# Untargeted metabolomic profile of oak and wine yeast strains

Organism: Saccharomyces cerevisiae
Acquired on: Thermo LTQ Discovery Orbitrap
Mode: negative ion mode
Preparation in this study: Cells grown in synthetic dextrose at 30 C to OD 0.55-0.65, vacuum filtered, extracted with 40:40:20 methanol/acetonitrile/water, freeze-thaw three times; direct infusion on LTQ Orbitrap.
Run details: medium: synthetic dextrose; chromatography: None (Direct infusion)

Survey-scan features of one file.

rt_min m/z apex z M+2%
0.17 655.414 4.6e5 - -
0.17 655.601 2.5e5 - -
0.17 352.833 1.9e5 - -
0.17 78.959 1.7e5 - -
0.17 163.863 1.2e5 - -
0.17 488.755 7.8e4 - -
0.17 72.817 7.2e4 - -
0.17 163.882 5.3e4 - -
0.17 72.833 5.2e4 - -
0.17 468.769 5.1e4 - -
0.17 149.046 5.0e4 - -
0.18 96.960 1.5e7 - -
0.18 194.928 3.6e6 - -
0.18 232.883 3.5e6 - -
0.18 179.056 9.8e5 - -
0.18 368.807 6.2e5 - -
0.18 655.232 3.7e5 - -
0.18 655.508 3.6e5 - -
0.18 59.014 3.4e5 - -
0.18 91.040 2.1e5 - -
0.18 224.948 1.5e5 - -
0.18 87.009 1.3e5 - -
0.18 199.170 1.1e5 - -
0.18 72.788 7.6e4 - -
0.18 163.823 7.4e4 - -
0.18 325.184 6.6e4 - -
0.18 163.794 6.5e4 - -
0.18 72.822 5.7e4 - -
0.18 254.221 5.3e4 - -
0.18 130.088 4.9e4 - -
0.18 116.072 4.2e4 - -
0.18 655.274 4.0e5 - -
0.18 71.014 3.9e5 - -
0.18 119.035 2.4e5 - -
0.18 504.729 1.4e5 - -
0.18 234.883 1.3e5 - -
0.18 163.817 9.1e4 - -
0.18 654.794 8.9e4 - -
0.18 72.832 5.9e4 - -
0.18 72.820 5.8e4 - -
0.18 72.831 5.7e4 - -
0.18 700.097 4.0e4 - -
0.18 87.321 3.2e4 - -
0.18 196.422 2.8e4 - -
0.19 655.245 4.5e5 - -
0.19 655.066 2.9e5 - -
0.19 370.804 1.2e5 - -
0.19 163.756 5.3e4 - -
0.20 495.042 2.5e5 - -
0.20 131.035 8.4e4 - -
0.20 72.815 6.7e4 - -
0.20 72.802 5.8e4 - -
0.20 72.845 5.3e4 - -
0.20 72.846 4.5e4 - -
0.20 233.883 4.2e4 - -
0.21 194.937 7.8e5 - -
0.21 655.342 4.0e5 - -
0.21 655.475 3.3e5 - -
0.21 254.958 1.2e5 - -
0.21 163.844 1.1e5 - -
0.21 163.892 7.1e4 - -
0.21 163.767 5.7e4 - -
0.21 406.763 5.3e4 - -
0.21 195.702 5.0e4 - -
0.21 434.928 4.3e4 - -
0.22 655.535 3.8e5 - -
0.22 232.893 3.7e5 - -
0.22 314.979 2.8e5 - -
0.22 655.691 2.7e5 - -
0.22 326.563 2.3e5 - -
0.22 163.878 9.7e4 - -
0.22 656.100 7.3e4 - -
0.22 163.885 7.3e4 - -
0.22 163.938 7.3e4 - -
0.22 72.848 7.2e4 - -
0.22 163.948 4.5e4 - -
0.22 486.173 4.1e4 - -
0.22 72.870 3.6e4 - -
0.22 118.942 3.4e4 - -
0.22 452.898 3.4e4 - -
0.22 81.641 3.0e4 - -
0.22 174.089 1.3e5 - -
0.22 163.854 8.1e4 - -
0.22 72.787 6.2e4 - -
0.22 654.735 5.7e4 - -
0.22 270.849 4.2e4 - -
0.23 655.448 3.1e5 - -
0.23 655.806 2.0e5 - -
0.23 306.077 9.0e4 - -
0.23 278.036 4.9e4 - -
0.23 310.011 4.6e4 - -
0.23 299.006 4.2e4 - -
0.23 404.044 3.9e4 - -
0.23 176.936 2.6e4 - -
0.24 277.023 6.6e5 1 -
0.24 168.991 1.1e5 - -
0.24 163.832 9.6e4 - -
0.24 216.919 9.2e4 - -
0.24 326.543 7.9e4 - -
0.24 163.874 7.6e4 - -
0.24 163.898 7.4e4 - -
0.24 163.906 7.2e4 - -
0.24 272.056 7.0e4 - -
0.24 72.837 5.6e4 - -
0.24 72.832 5.5e4 - -
0.24 496.044 4.3e4 - -
0.24 72.850 4.1e4 - -
0.24 75.009 3.1e4 - -
0.24 72.861 3.0e4 - -
0.25 655.615 4.0e5 - -
0.25 655.673 1.7e5 - -
0.25 655.779 1.1e5 - -
0.25 656.072 8.6e4 - -
0.25 163.911 6.7e4 - -
0.25 163.870 6.7e4 - -
0.25 163.880 6.4e4 - -
0.25 163.955 5.8e4 - -
0.25 72.826 5.4e4 - -
0.25 163.925 5.0e4 - -
0.25 72.858 3.8e4 - -
0.26 655.413 3.5e5 - -
0.26 655.825 1.3e5 - -
0.26 163.840 9.1e4 - -
0.26 679.532 5.6e4 - -
0.26 163.928 5.3e4 - -
0.26 72.852 3.7e4 - -
0.26 330.869 3.6e4 - -
0.26 163.964 3.5e4 - -
0.26 72.860 2.9e4 - -
0.26 146.046 2.5e5 - -
0.26 134.916 2.0e5 - -
0.26 145.062 1.9e5 - -
0.26 450.902 1.7e5 - -
0.26 270.839 1.4e5 - -
0.26 654.951 1.2e5 - -
0.26 206.937 1.2e5 - -
0.26 654.782 7.1e4 - -
0.26 132.030 4.0e4 - -
0.26 354.152 3.8e4 - -
0.27 96.960 5.2e6 - -
0.27 277.033 6.2e5 - -
0.27 359.119 3.6e5 1 -
0.27 655.009 3.3e5 - -
0.27 326.581 2.1e5 - -
0.27 217.012 1.3e5 - -
0.27 194.947 1.2e5 - -
0.27 131.083 1.2e5 - -
0.27 163.804 1.0e5 - -
0.27 397.075 8.5e4 - -
0.27 325.125 8.1e4 - -
0.27 532.997 5.6e4 - -
0.27 180.060 5.2e4 - -
0.27 337.054 4.1e4 - -
0.27 199.001 3.7e4 - -
0.27 254.968 3.7e4 - -
0.27 111.009 3.4e4 - -
0.28 655.361 5.0e5 - -
0.28 655.652 1.6e5 - -
0.28 163.835 1.2e5 - -
0.28 163.921 6.0e4 - -
0.28 412.957 3.4e4 - -
0.28 102.028 2.9e4 - -
0.29 654.908 2.4e5 - -
0.29 655.754 9.8e4 - -
0.29 232.902 7.7e4 - -
0.29 72.819 6.8e4 - -
0.29 308.795 4.2e4 - -
0.29 115.077 3.0e4 - -
0.30 655.387 4.1e5 - -
0.30 655.305 3.6e5 - -
0.30 163.850 1.0e5 - -
0.30 72.810 6.7e4 - -
0.30 156.991 1.1e5 - -
0.30 163.794 7.9e4 - -
0.30 72.807 6.7e4 - -
0.30 126.980 3.0e4 - -
0.30 129.020 2.8e4 - -
0.31 655.130 3.7e5 - -
0.31 655.192 3.6e5 - -
0.31 785.889 5.1e4 - -
0.31 307.084 3.6e4 - -
0.32 655.047 3.7e5 - -
0.32 655.550 1.2e5 - -
0.32 376.944 4.5e4 - -
0.33 326.561 2.0e5 - -
0.33 314.988 7.6e4 - -
0.33 72.828 5.4e4 - -
0.33 655.898 4.8e4 - -
0.33 656.024 4.6e4 - -
0.34 173.105 1.0e5 - -
0.34 163.733 9.0e4 - -
0.34 158.970 8.8e4 - -
0.34 163.787 8.2e4 - -
0.34 72.805 6.9e4 - -
0.34 654.585 6.7e4 - -
0.34 184.002 5.8e4 - -
0.34 326.533 4.9e4 - -
0.34 244.893 4.8e4 - -
0.34 170.970 4.4e4 - -
0.34 72.753 4.3e4 - -
0.34 72.764 3.3e4 - -
0.34 72.759 2.9e4 - -
0.34 196.425 2.4e4 - -
0.35 367.105 4.0e5 - -
0.35 654.784 3.7e5 - -
0.35 157.064 1.8e5 - -
0.35 163.701 1.0e5 - -
0.35 163.689 8.5e4 - -
0.35 352.935 8.1e4 - -
0.35 220.887 7.4e4 - -
0.35 163.718 6.9e4 - -
0.35 72.760 6.6e4 - -
0.35 72.777 6.6e4 - -
0.35 72.762 5.8e4 - -
0.35 72.772 5.3e4 - -
0.35 190.883 5.0e4 - -
0.35 234.872 3.5e4 - -
0.35 81.641 3.4e4 - -
0.35 655.275 4.5e5 - -
0.35 366.109 1.0e5 - -
0.35 163.821 9.6e4 - -
0.35 163.809 7.6e4 - -
0.35 486.187 5.2e4 - -
0.36 163.774 1.4e5 - -
0.36 115.017 1.1e5 - -
0.36 72.795 7.4e4 - -
0.36 272.838 4.8e4 - -
0.36 700.105 4.6e4 - -
0.36 145.098 4.3e4 - -
0.36 154.916 4.1e4 - -
0.36 141.018 2.7e4 - -
0.37 163.790 9.6e4 - -
0.37 116.960 5.2e4 - -
0.37 157.124 4.5e4 - -
0.37 232.929 4.5e4 - -
0.37 134.926 3.0e4 - -
0.38 654.856 3.1e5 - -
0.38 163.864 4.4e4 - -
0.39 655.221 4.7e5 - -
0.39 236.861 1.8e5 - -
0.39 655.527 1.4e5 - -
0.39 159.007 1.2e5 - -
0.39 163.801 1.1e5 - -
0.39 198.905 1.0e5 - -
0.39 160.949 7.0e4 - -
0.39 655.730 6.6e4 - -
0.39 196.963 4.8e4 - -
0.39 163.901 4.3e4 - -
0.39 261.002 4.2e4 - -
0.39 104.044 4.2e4 - -
0.39 163.890 3.6e4 - -
0.39 234.882 3.5e4 - -
0.39 163.882 3.2e4 - -
0.39 655.250 5.0e5 - -
0.39 655.144 4.2e5 - -
0.39 326.551 2.2e5 - -
0.39 72.773 6.6e4 - -
0.39 97.030 5.1e4 - -
0.40 114.028 4.3e4 - -
0.41 654.718 1.4e5 - -
0.41 654.623 8.2e4 - -
0.41 336.817 3.6e4 - -
0.42 655.030 4.2e5 - -
0.42 163.741 8.9e4 - -
0.42 72.792 7.9e4 - -
0.42 72.771 6.6e4 - -
0.42 272.828 4.6e4 - -
0.43 654.814 3.1e5 - -
0.43 654.912 3.1e5 - -
0.43 326.538 8.6e4 - -
0.43 163.673 5.9e4 - -
0.43 72.763 5.0e4 - -
0.43 72.748 4.7e4 - -
0.43 163.669 4.5e4 - -
0.43 486.182 4.5e4 - -
0.43 72.755 4.0e4 - -
0.43 72.753 3.0e4 - -
0.43 654.946 3.4e5 - -
0.43 72.766 6.5e4 - -
0.43 72.750 4.2e4 - -
0.43 163.678 4.1e4 - -
0.43 72.741 3.5e4 - -
0.43 203.092 3.2e4 - -
0.44 655.100 5.9e5 - -
0.44 163.776 1.2e5 - -
0.44 654.515 9.3e4 - -
0.44 72.787 9.0e4 - -
0.44 570.991 3.4e4 - -
0.45 87.322 3.1e4 - -
0.46 655.576 1.7e5 - -
0.46 163.887 7.5e4 - -
0.47 655.354 1.9e5 - -
0.47 163.809 9.9e4 - -
0.47 785.898 5.2e4 - -
0.47 195.710 4.9e4 - -
0.47 129.020 3.5e4 - -
0.47 655.009 5.1e5 3 -
0.47 654.963 4.1e5 - -
0.47 163.747 1.1e5 - -
0.47 72.778 8.0e4 - -
0.47 163.762 7.9e4 - -
0.47 72.781 6.4e4 - -
0.48 654.900 3.2e5 - -
0.48 163.794 1.0e5 - -
0.48 163.738 6.3e4 - -
0.48 72.764 5.0e4 - -
0.49 654.747 2.3e5 - -
0.49 654.593 2.0e5 - -
0.49 654.700 1.7e5 - -
0.49 163.710 9.4e4 - -
0.49 196.427 2.9e4 - -
0.50 72.839 6.1e4 - -
0.50 326.589 5.7e4 - -
0.50 163.910 3.9e4 - -
0.51 655.676 1.4e5 - -
0.51 163.856 7.4e4 - -
0.51 72.832 4.9e4 - -
0.51 72.823 4.8e4 - -
0.51 72.835 4.8e4 - -
0.51 114.028 2.7e4 - -
0.51 326.560 2.2e5 - -
0.51 247.099 2.4e4 - -
0.52 655.202 3.4e5 3 -
0.52 163.812 1.3e5 - -
0.52 326.546 6.8e4 - -
0.52 72.808 6.0e4 - -
0.52 131.035 3.4e4 - -
0.53 654.767 3.5e5 - -
0.53 326.581 9.8e4 - -
0.53 163.719 9.5e4 - -
0.54 163.888 6.0e4 - -
0.54 700.094 3.1e4 - -
0.54 81.641 3.1e4 - -
0.55 163.862 7.9e4 - -
0.55 163.848 7.7e4 - -
0.55 72.833 5.9e4 - -
0.55 655.964 5.7e4 - -
0.55 395.247 5.1e4 - -
0.55 486.178 4.3e4 - -
0.55 655.661 4.0e5 - -
0.55 655.590 3.2e5 - -
0.55 655.632 2.8e5 - -
0.55 163.883 9.4e4 - -
0.55 163.894 8.7e4 - -
0.55 163.914 7.3e4 - -
0.55 163.941 7.1e4 - -
0.55 72.852 6.7e4 - -
0.55 72.830 6.5e4 - -
0.55 655.997 3.6e4 - -
0.56 655.567 1.9e5 - -
0.56 655.937 1.1e5 - -
0.56 72.828 5.6e4 - -
0.56 72.842 5.6e4 - -
0.56 163.912 4.1e4 - -
0.56 656.093 4.0e4 - -
0.56 163.934 3.9e4 - -
0.57 655.181 4.7e5 - -
0.57 655.217 3.1e5 - -
0.57 163.851 7.4e4 - -
0.57 163.715 6.7e4 - -
0.57 337.205 4.0e4 - -
0.58 655.374 4.5e5 - -
0.58 72.820 6.1e4 - -
0.58 655.794 5.9e4 - -
0.59 654.906 2.4e5 - -
0.59 654.715 2.1e5 - -
0.59 163.722 1.0e5 - -
0.59 163.690 7.3e4 - -
0.59 72.753 6.3e4 - -
0.59 654.345 5.3e4 - -
0.59 163.658 4.2e4 - -
0.59 72.763 3.8e4 - -
0.59 216.124 3.3e4 - -
0.59 59.050 2.7e5 - -
0.59 163.828 1.1e5 - -
0.59 326.536 1.0e5 - -
0.59 104.044 5.6e4 - -
0.60 195.710 5.5e4 - -
0.60 87.323 3.1e4 - -
0.61 326.573 2.2e5 - -
0.61 163.729 7.7e4 - -
0.61 163.744 6.6e4 - -
0.61 654.552 6.6e4 - -
0.61 72.774 5.5e4 - -
0.61 72.770 5.2e4 - -
0.61 72.751 3.8e4 - -
0.62 654.688 1.6e5 - -
0.62 163.871 8.0e4 - -
0.62 72.836 7.1e4 - -
0.62 72.826 5.8e4 - -
0.63 655.050 3.6e5 - -
0.63 655.008 2.7e5 - -
0.63 654.746 2.1e5 - -
0.63 163.680 6.7e4 - -
0.63 72.785 6.0e4 - -
0.63 195.704 6.0e4 - -
0.63 72.758 5.4e4 - -
0.63 163.705 4.5e4 - -
0.63 72.755 4.0e4 - -
0.63 115.077 3.8e4 - -
